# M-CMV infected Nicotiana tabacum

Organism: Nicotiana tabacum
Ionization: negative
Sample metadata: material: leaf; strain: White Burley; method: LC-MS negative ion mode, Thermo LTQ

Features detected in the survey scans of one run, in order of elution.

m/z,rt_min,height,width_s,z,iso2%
303.3,3.18,2.1e3,4,-,-
94.0,3.18,1.9e3,24,-,-
314.1,3.18,1.8e3,4,-,-
999.0,3.18,1.7e3,2,1,-
307.0,3.18,1.6e3,4,-,-
428.4,3.18,1.3e3,5,-,-
529.2,3.18,1.2e3,2,-,-
86.2,3.18,1.1e3,23,-,-
770.1,3.18,1.0e3,1,-,-
655.3,3.18,8.7e2,4,-,-
410.4,3.18,7.8e2,4,-,-
277.3,3.18,7.4e2,8,-,-
218.1,3.18,7.3e2,6,-,-
426.2,3.18,7.3e2,5,-,-
779.9,3.19,2.6e3,3,-,-
673.5,3.19,2.3e3,2,1,23
716.4,3.19,1.8e3,4,-,-
776.3,3.19,1.4e3,6,-,-
625.3,3.19,1.2e3,3,-,-
435.3,3.19,1.1e3,2,-,-
939.8,3.19,1.0e3,4,-,-
672.5,3.19,7.9e2,4,-,-
142.5,3.20,1.6e3,2,-,-
411.2,3.20,1.2e3,4,-,-
409.9,3.20,1.1e3,3,-,-
594.8,3.20,7.3e2,4,-,-
226.1,3.21,5.1e3,2,-,-
725.5,3.21,1.8e3,1,1,-
442.3,3.21,1.5e3,2,-,-
443.2,3.21,1.5e3,2,-,-
220.3,3.21,9.1e2,3,-,-
398.9,3.22,2.6e3,1,-,-
313.1,3.22,2.2e3,2,-,-
573.2,3.22,1.2e3,3,-,-
321.2,3.22,1.1e3,5,-,-
686.4,3.22,9.5e2,4,-,-
451.3,3.23,1.8e3,2,-,-
684.4,3.23,1.5e3,5,1,-
312.4,3.23,1.1e3,4,-,-
405.3,3.23,9.4e2,4,-,-
275.2,3.24,2.3e3,2,-,-
467.3,3.24,1.4e3,4,-,-
764.3,3.24,8.1e2,5,-,-
468.3,3.24,7.5e2,5,-,-
598.1,3.25,2.2e3,6,1,-
334.3,3.25,1.0e3,2,-,-
558.3,3.25,8.9e2,6,-,-
742.4,3.25,8.5e2,2,-,-
348.4,3.25,7.5e2,7,-,-
657.4,3.26,2.7e3,3,1,24
720.3,3.26,1.5e3,3,1,-
693.4,3.26,1.3e3,3,1,-
557.1,3.26,1.3e3,4,-,-
523.3,3.26,1.0e3,2,-,-
818.6,3.26,7.4e2,7,-,-
413.3,3.26,3.5e3,2,1,-
449.3,3.26,1.0e3,10,-,-
575.3,3.26,1.0e3,3,1,-
981.4,3.26,8.7e2,4,-,-
820.3,3.26,7.5e2,3,-,-
435.4,3.26,7.4e2,2,-,-
473.3,3.26,7.2e2,3,-,-
731.2,3.27,6.3e3,2,1,-
88.1,3.27,3.7e3,12,-,-
596.7,3.27,2.1e3,2,-,-
347.2,3.27,1.5e3,2,-,-
730.3,3.27,1.2e3,3,-,-
585.2,3.27,1.1e3,2,1,-
390.5,3.27,8.8e2,20,-,-
579.2,3.27,8.3e2,2,-,-
290.9,3.28,1.3e3,2,-,-
597.2,3.28,1.3e3,6,-,-
385.3,3.28,1.1e3,6,-,-
871.3,3.28,7.6e2,6,-,-
578.5,3.28,7.4e2,10,-,-
759.9,3.29,2.7e3,2,1,-
482.4,3.29,1.3e3,4,-,-
472.2,3.29,8.8e2,4,-,-
355.1,3.29,7.9e2,9,-,-
228.4,3.30,1.5e3,2,-,-
434.3,3.30,9.6e2,3,-,-
273.1,3.30,8.5e2,14,-,-
419.1,3.30,7.8e2,5,-,-
313.3,3.30,7.4e2,7,-,-
475.3,3.30,1.2e3,3,-,-
458.4,3.30,1.0e3,4,-,-
144.2,3.31,2.2e3,11,-,-
625.3,3.31,1.7e3,3,1,-
367.3,3.31,1.3e3,2,-,-
543.3,3.31,9.1e2,3,-,-
734.1,3.31,8.9e2,4,-,-
582.6,3.31,7.4e2,9,-,-
471.3,3.31,7.4e2,9,-,-
639.4,3.31,7.1e2,7,-,-
381.2,3.32,3.9e3,3,1,-
425.2,3.32,1.6e3,1,-,-
523.2,3.32,1.0e3,4,-,-
291.2,3.32,1.0e3,3,-,-
702.6,3.32,7.9e2,9,-,-
478.5,3.32,7.5e2,13,-,-
217.0,3.33,8.6e2,10,-,-
426.3,3.33,7.4e2,5,-,-
559.4,3.33,7.3e2,7,-,-
520.4,3.33,7.3e2,6,-,-
837.4,3.34,5.5e3,2,1,24
429.2,3.34,3.2e3,2,-,-
330.3,3.34,1.7e3,3,-,-
323.2,3.34,1.4e3,5,-,-
400.9,3.34,1.0e3,4,-,-
439.1,3.34,8.9e2,3,-,-
447.3,3.34,8.8e2,3,-,-
252.2,3.34,7.4e2,8,-,-
717.3,3.35,1.4e3,2,-,-
421.3,3.35,8.8e2,2,-,-
415.3,3.35,2.4e3,3,1,-
481.1,3.35,2.3e3,3,-,-
365.2,3.35,1.5e3,2,-,-
597.9,3.35,1.2e3,5,-,-
156.2,3.35,9.7e2,9,-,-
441.4,3.36,2.0e3,2,-,-
700.5,3.36,1.4e3,2,1,-
618.2,3.36,8.8e2,4,-,-
212.6,3.37,2.5e3,4,-,-
322.1,3.37,1.8e3,2,-,-
614.4,3.37,1.1e3,5,-,-
577.4,3.37,9.5e2,5,1,-
580.3,3.37,8.6e2,14,-,-
238.2,3.37,8.5e2,3,-,-
513.2,3.37,7.9e2,3,-,-
341.2,3.38,3.0e3,3,-,-
249.1,3.38,2.7e3,3,-,-
521.0,3.38,2.2e3,2,1,22
212.3,3.38,1.1e3,6,-,-
477.3,3.38,7.4e2,2,-,-
268.6,3.38,7.4e2,3,-,-
208.2,3.39,3.7e3,2,-,-
385.2,3.39,1.4e3,2,-,-
353.1,3.39,1.2e3,3,-,-
461.4,3.39,7.7e2,9,-,-
197.0,3.40,3.2e3,3,-,-
170.1,3.40,2.2e3,6,-,-
760.0,3.40,1.5e3,3,-,-
265.1,3.40,1.1e3,9,-,-
439.2,3.40,1.0e3,3,-,-
296.3,3.40,8.9e2,3,-,-
431.2,3.40,5.3e3,3,1,-
223.0,3.40,3.5e3,3,1,-
285.2,3.40,1.5e3,2,-,-
430.5,3.40,1.4e3,2,-,-
447.3,3.40,1.2e3,2,-,-
825.3,3.40,9.7e2,7,-,-
372.2,3.40,8.7e2,4,-,-
448.4,3.40,7.2e2,3,-,-
187.0,3.41,3.8e3,3,-,-
178.4,3.41,3.5e3,7,-,-
371.2,3.41,1.2e3,4,-,-
392.3,3.41,1.1e3,9,-,-
453.2,3.41,7.5e2,2,-,-
372.6,3.41,7.1e2,10,-,-
122.2,3.42,6.6e3,21,-,-
240.0,3.42,2.9e3,2,-,-
391.2,3.42,1.7e3,2,-,-
410.4,3.42,8.4e2,6,-,-
420.3,3.42,8.4e2,4,-,-
368.1,3.42,7.5e2,2,-,-
379.2,3.43,1.5e3,3,-,-
345.3,3.43,1.2e3,5,-,-
373.1,3.43,1.2e3,5,-,-
222.2,3.43,9.6e2,16,-,-
440.2,3.43,7.6e2,4,-,-
819.4,3.44,2.0e3,2,-,-
220.2,3.44,1.4e3,2,-,-
388.9,3.44,9.1e2,5,-,-
663.8,3.44,7.4e2,3,-,-
366.3,3.44,7.4e2,6,-,-
344.3,3.44,1.8e3,5,-,-
531.1,3.44,1.2e3,3,-,-
591.2,3.44,1.1e3,5,1,-
488.4,3.44,8.9e2,9,-,-
263.2,3.45,3.7e3,2,1,-
569.3,3.45,2.4e3,4,1,-
921.0,3.45,8.1e2,6,-,-
245.0,3.46,4.0e3,2,-,-
599.0,3.46,1.4e3,2,-,-
393.3,3.46,1.3e3,2,-,-
709.4,3.46,8.1e2,4,-,-
623.4,3.46,8.0e2,2,-,-
326.2,3.46,7.7e2,7,-,-
243.1,3.47,4.2e3,4,-,-
479.2,3.47,1.2e3,2,-,-
462.5,3.47,7.5e2,5,-,-
411.0,3.48,5.4e3,2,1,-
111.1,3.48,1.7e3,5,-,-
334.6,3.48,1.2e3,3,-,-
221.0,3.48,1.2e3,4,-,-
291.1,3.48,1.1e3,1,-,-
761.2,3.48,1.1e3,4,1,-
513.2,3.48,8.8e2,8,-,-
317.4,3.49,3.2e3,2,-,-
954.2,3.49,2.4e3,2,1,-
463.3,3.49,1.8e3,4,1,-
759.5,3.49,1.7e3,3,-,-
402.2,3.49,1.7e3,2,-,-
643.5,3.49,7.5e2,13,-,-
519.3,3.49,5.9e3,2,1,20
252.0,3.49,2.8e3,2,-,-
563.0,3.49,7.9e2,6,-,-
142.1,3.50,5.8e3,2,-,-
760.1,3.50,4.2e3,2,1,13
355.0,3.50,2.2e3,2,-,-
549.3,3.50,1.9e3,3,1,-
514.4,3.50,1.5e3,2,-,-
561.0,3.50,1.2e3,4,-,-
826.3,3.50,1.0e3,5,-,-
261.1,3.50,8.6e2,33,-,-
542.5,3.50,7.8e2,2,-,-
582.2,3.50,7.6e2,3,-,-
541.3,3.50,7.5e2,3,-,-
622.6,3.50,7.5e2,5,-,-
775.7,3.50,7.2e2,6,-,-
517.4,3.51,3.8e3,2,-,-
518.5,3.51,2.2e3,2,-,-
579.3,3.51,9.7e2,3,-,-
455.4,3.51,7.9e2,3,-,-
444.4,3.52,3.2e3,2,1,19
254.3,3.52,2.4e3,4,-,-
601.2,3.52,2.2e3,2,1,-
323.2,3.52,1.5e3,2,1,-
578.7,3.52,1.2e3,3,-,-
684.2,3.52,9.0e2,6,-,-
409.3,3.52,8.2e2,2,-,-
390.5,3.52,8.0e2,3,-,-
295.2,3.53,1.8e3,4,-,-
307.1,3.53,1.3e3,3,-,-
364.3,3.53,1.1e3,3,-,-
390.2,3.53,9.9e2,4,-,-
385.0,3.53,8.2e2,3,-,-
669.3,3.53,8.0e2,4,-,-
853.4,3.53,8.0e2,8,-,-
465.3,3.53,7.2e2,9,-,-
311.3,3.53,1.6e3,3,-,-
486.3,3.53,1.2e3,5,-,-
685.4,3.53,1.0e3,4,1,-
505.3,3.53,9.9e2,6,-,-
485.3,3.53,9.7e2,2,-,-
144.2,3.54,4.9e3,3,-,-
365.3,3.54,2.7e3,2,1,-
647.2,3.54,2.3e3,2,1,-
670.4,3.54,7.6e2,7,-,-
581.3,3.54,7.3e2,13,-,-
383.1,3.55,2.4e3,2,1,-
442.5,3.55,2.0e3,2,-,-
154.1,3.55,1.8e3,5,-,-
599.1,3.55,1.4e3,5,-,-
334.6,3.55,1.3e3,10,-,-
929.9,3.55,1.3e3,3,-,-
509.4,3.55,1.0e3,6,-,-
456.9,3.55,1.0e3,2,-,-
239.0,3.56,3.6e3,2,-,-
321.2,3.56,2.1e3,3,-,-
604.6,3.56,1.4e3,3,-,-
330.2,3.56,1.2e3,6,-,-
405.1,3.56,1.2e3,3,-,-
378.3,3.56,1.1e3,2,-,-
427.2,3.56,9.9e2,4,-,-
515.4,3.56,8.5e2,18,-,-
441.9,3.56,8.3e2,5,-,-
477.3,3.56,7.8e2,11,-,-
263.2,3.57,1.7e3,2,-,-
355.2,3.57,1.5e3,5,-,-
536.4,3.57,9.2e2,10,-,-
335.2,3.57,7.7e2,8,-,-
314.3,3.57,2.1e3,2,-,-
399.3,3.57,1.1e3,6,-,-
701.4,3.57,7.6e2,12,-,-
512.3,3.57,7.2e2,20,-,-
241.1,3.58,3.7e3,3,-,-
837.5,3.58,1.5e3,5,-,-
356.7,3.58,1.1e3,6,-,-
543.0,3.58,8.3e2,6,-,-
503.3,3.58,7.3e2,5,-,-
623.3,3.59,2.6e3,2,1,-
731.1,3.59,2.2e3,1,1,-
435.2,3.59,2.2e3,2,1,-
518.6,3.59,8.8e2,4,-,-
350.6,3.59,8.0e2,6,-,-
341.2,3.60,5.8e3,3,1,-
507.4,3.60,2.3e3,3,1,-
286.2,3.60,1.1e3,2,-,-
270.2,3.60,1.0e3,5,-,-
573.5,3.60,9.7e2,4,-,-
272.9,3.60,9.5e2,3,-,-
419.0,3.60,8.8e2,5,-,-
215.1,3.61,2.8e3,2,-,-
189.1,3.61,2.0e3,3,-,-
372.5,3.61,1.6e3,5,-,-
851.3,3.61,1.5e3,3,1,-
453.3,3.61,8.6e2,12,-,-
462.5,3.61,8.2e2,7,-,-
608.5,3.62,2.3e3,2,1,-
983.4,3.62,2.1e3,7,1,-
490.5,3.62,1.5e3,5,-,-
373.3,3.62,1.4e3,5,-,-
535.4,3.62,8.7e2,4,-,-
236.2,3.62,8.1e2,4,-,-
548.5,3.62,7.9e2,3,-,-
338.9,3.62,7.7e2,4,-,-
368.8,3.62,7.7e2,4,-,-
835.4,3.62,3.7e3,2,1,-
564.6,3.62,9.7e2,2,-,-
469.3,3.62,9.0e2,5,-,-
616.4,3.62,8.6e2,4,-,-
938.4,3.62,7.9e2,6,1,-
156.4,3.63,1.6e3,4,-,-
818.2,3.63,1.2e3,16,-,-
401.2,3.63,7.9e2,6,-,-
361.3,3.63,7.3e2,19,-,-
789.3,3.64,2.0e3,2,-,-
331.2,3.64,1.4e3,3,-,-
364.1,3.64,1.1e3,3,-,-
397.1,3.64,9.1e2,10,-,-
393.4,3.64,7.2e2,4,-,-
657.2,3.64,7.2e2,4,-,-
371.4,3.65,3.5e3,2,-,-
393.1,3.65,1.4e3,4,-,-
451.4,3.65,9.9e2,2,1,-
228.2,3.66,6.8e3,2,-,-
413.2,3.66,4.5e3,2,1,-
456.6,3.66,2.5e3,1,-,-
514.4,3.66,1.3e3,5,-,-
379.3,3.66,9.5e2,5,-,-
546.4,3.66,7.9e2,10,-,-
268.2,3.66,7.3e2,8,-,-
215.2,3.66,5.6e3,2,-,-
341.3,3.66,5.4e3,2,-,-
842.6,3.66,2.6e3,3,-,-
314.4,3.66,1.9e3,3,-,-
601.2,3.66,1.3e3,4,-,-
494.1,3.66,1.3e3,2,-,-
866.4,3.66,9.8e2,4,-,-
204.2,3.66,9.0e2,27,-,-
514.8,3.66,8.9e2,7,-,-
493.4,3.66,7.5e2,6,-,-
444.4,3.67,6.4e3,2,1,-
598.1,3.67,4.6e3,3,1,-
764.4,3.67,3.3e3,2,1,-
461.4,3.67,3.2e3,2,-,-
895.4,3.67,2.6e3,2,1,-
468.4,3.67,2.1e3,2,-,-
865.0,3.67,1.7e3,2,-,-
348.4,3.67,1.5e3,2,-,-
407.3,3.67,1.4e3,4,1,-
856.6,3.67,1.2e3,2,-,-
926.5,3.67,1.2e3,2,1,-
857.6,3.67,1.2e3,4,-,-
949.4,3.67,8.5e2,3,-,-
987.1,3.67,7.4e2,5,-,-
465.5,3.67,7.2e2,3,-,-
499.2,3.68,2.8e3,1,1,-
471.4,3.68,9.1e2,8,-,-
316.3,3.68,9.1e2,5,-,-
505.5,3.68,7.2e2,2,-,-
517.3,3.69,2.0e3,2,-,-
289.1,3.69,1.8e3,1,-,-
483.4,3.69,1.7e3,4,-,-
491.4,3.69,1.5e3,3,-,-
352.5,3.69,1.3e3,2,-,-
258.5,3.69,8.8e2,7,-,-
904.5,3.69,7.8e2,3,-,-
446.4,3.70,2.7e3,2,1,-
603.2,3.70,1.7e3,4,1,-
721.4,3.70,1.3e3,2,-,-
376.3,3.70,1.0e3,2,-,-
221.0,3.71,5.1e3,3,-,-
837.5,3.71,2.4e3,3,-,-
720.4,3.71,1.6e3,2,-,-
312.2,3.71,1.2e3,1,-,-
565.5,3.71,7.2e2,10,-,-
542.2,3.71,1.4e3,6,-,-
543.1,3.71,9.2e2,8,-,-
859.3,3.71,8.5e2,4,-,-
542.6,3.72,2.5e3,4,-,-
449.3,3.72,2.1e3,3,1,-
713.2,3.72,8.4e2,4,-,-
425.4,3.72,8.3e2,3,-,-
463.2,3.73,6.0e3,2,1,-
254.5,3.73,3.4e3,40,-,-
819.5,3.73,3.2e3,4,-,-
282.6,3.73,2.3e3,11,-,-
818.6,3.73,2.0e3,5,-,-
111.0,3.73,1.5e3,17,-,-
353.3,3.73,8.3e2,3,-,-
509.4,3.74,3.9e3,2,1,-
268.3,3.74,9.3e2,4,-,-
267.1,3.75,1.7e3,8,-,-
446.4,3.75,1.5e3,2,-,-
222.3,3.75,1.2e3,10,-,-
298.3,3.75,1.0e3,8,-,-
388.4,3.75,8.0e2,11,-,-
339.2,3.75,3.6e3,2,1,-
